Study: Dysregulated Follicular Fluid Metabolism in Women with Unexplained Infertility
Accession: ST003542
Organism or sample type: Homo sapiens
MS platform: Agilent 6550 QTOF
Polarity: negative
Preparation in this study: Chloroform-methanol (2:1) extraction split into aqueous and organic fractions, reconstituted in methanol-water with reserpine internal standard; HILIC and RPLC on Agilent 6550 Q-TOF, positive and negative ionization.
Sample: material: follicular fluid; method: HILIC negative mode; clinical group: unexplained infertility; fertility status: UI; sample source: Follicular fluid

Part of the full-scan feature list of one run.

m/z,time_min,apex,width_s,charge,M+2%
321.2154,2.52,4.0e3,32,-,-
347.2538,2.61,2.5e4,24,1,5
556.3065,2.61,2.4e4,70,1,-
506.3179,2.61,1.3e4,65,1,-
578.2941,2.61,8.7e3,74,1,51
321.2327,2.61,6.4e3,42,-,-
383.2305,2.61,2.8e3,33,-,-
504.3024,2.68,1.6e4,65,1,-
788.9337,2.68,9.2e3,24,-,-
271.2231,2.68,5.2e3,37,1,-
517.3824,2.68,5.1e3,117,-,-
616.2804,2.68,4.3e3,79,1,62
323.2534,2.68,4.0e3,28,-,-
534.2971,2.68,2.6e3,70,-,-
614.2591,2.68,2.2e3,77,-,-
680.9508,2.68,2.2e3,23,-,-
153.0160,2.68,2.0e3,64,-,-
612.2515,2.68,1.8e3,83,-,-
530.2958,2.76,2.0e5,70,1,30
540.3235,2.76,3.0e4,70,1,9
554.2944,2.76,2.5e4,69,1,-
588.2526,2.76,1.0e4,83,1,69
493.3816,2.76,4.8e3,106,1,-
564.3232,2.76,4.3e3,74,1,-
566.3377,2.76,4.0e3,60,1,-
297.2388,2.76,3.7e3,28,-,-
604.2263,2.76,2.3e3,87,-,-
569.4692,2.76,2.3e3,37,-,-
510.3395,2.76,1.9e3,70,-,-
480.3036,2.85,1.3e5,70,1,4
519.3975,2.85,4.8e3,145,1,-
395.1838,2.85,4.5e3,37,1,-
516.3103,2.85,1.7e3,67,-,-
465.3501,2.92,3.1e3,149,1,-
646.2113,2.92,2.4e3,88,-,-
367.1532,2.99,1.2e5,33,1,-
351.1217,2.99,5.6e3,32,1,-
608.3102,2.99,2.9e3,37,-,-
112.9827,3.07,2.4e4,65,-,-
425.1103,3.07,4.6e3,32,-,-
431.3103,3.14,8.0e3,37,1,-
369.1672,3.22,3.4e4,41,1,6
325.1789,3.22,1.4e4,110,1,-
311.1639,3.22,1.2e4,104,1,-
738.9366,3.22,6.2e3,28,-,-
126.9015,3.22,6.0e3,28,-,-
381.1325,3.22,2.1e3,28,-,-
111.0159,3.22,1.9e3,23,-,-
279.0339,3.30,1.9e4,28,1,35
243.0577,3.30,8.3e3,28,1,-
467.3668,3.30,5.2e3,123,1,-
447.3405,3.30,4.7e3,150,-,-
427.3143,3.30,3.4e3,33,1,-
445.3254,3.39,1.1e4,58,1,-
339.1944,3.39,9.4e3,118,-,-
165.0159,3.46,3.7e4,36,1,-
121.0264,3.46,2.9e4,36,1,-
539.4237,3.46,8.8e3,93,1,10
297.1478,3.46,4.3e3,57,1,-
648.2077,3.46,2.3e3,83,-,-
535.3923,3.46,1.8e3,154,-,-
135.0281,3.54,2.6e3,27,-,-
245.0444,3.60,4.2e3,32,-,-
598.4617,3.60,1.8e3,113,-,-
463.3349,3.66,2.6e3,107,1,-
391.2792,3.66,1.8e3,44,-,-
397.2004,3.72,3.0e3,22,-,-
572.4915,3.72,2.2e3,199,-,-
573.2678,3.72,1.8e3,131,-,-
529.2431,3.82,4.4e3,123,-,-
601.5187,3.82,1.9e3,176,-,-
110.9729,3.88,1.7e3,19,-,-
276.0440,3.90,1.9e3,150,-,-
580.9607,3.91,1.8e3,25,-,-
688.9412,3.95,8.2e3,20,1,-
353.1946,3.95,2.6e3,146,-,-
573.4860,3.95,2.1e3,65,-,-
265.0889,3.95,2.1e3,191,-,-
523.4276,4.02,2.0e3,157,-,-
896.5737,4.02,1.9e3,51,1,-
137.0304,4.07,2.1e3,17,-,-
385.1934,4.07,1.9e3,19,-,-
248.9688,4.09,3.7e5,166,1,-
265.1434,4.09,1.8e4,146,1,-
491.3666,4.10,3.8e3,102,1,-
489.3511,4.10,2.4e3,99,-,-
337.1997,4.10,1.9e3,135,-,-
537.4083,4.14,7.3e3,66,1,-
845.6216,4.19,2.6e4,20,1,-
843.6037,4.19,3.6e3,18,-,-
905.5882,4.19,3.5e3,29,1,77
903.5749,4.19,2.2e3,26,-,-
847.6352,4.25,5.5e4,19,1,47
821.6168,4.25,1.9e4,24,1,32
819.6049,4.25,1.5e4,18,1,-
855.6483,4.25,8.8e3,24,1,-
473.2760,4.25,7.0e3,25,1,-
383.1473,4.25,5.6e3,29,-,-
835.6318,4.25,5.6e3,26,1,36
797.6425,4.25,5.3e3,25,1,-
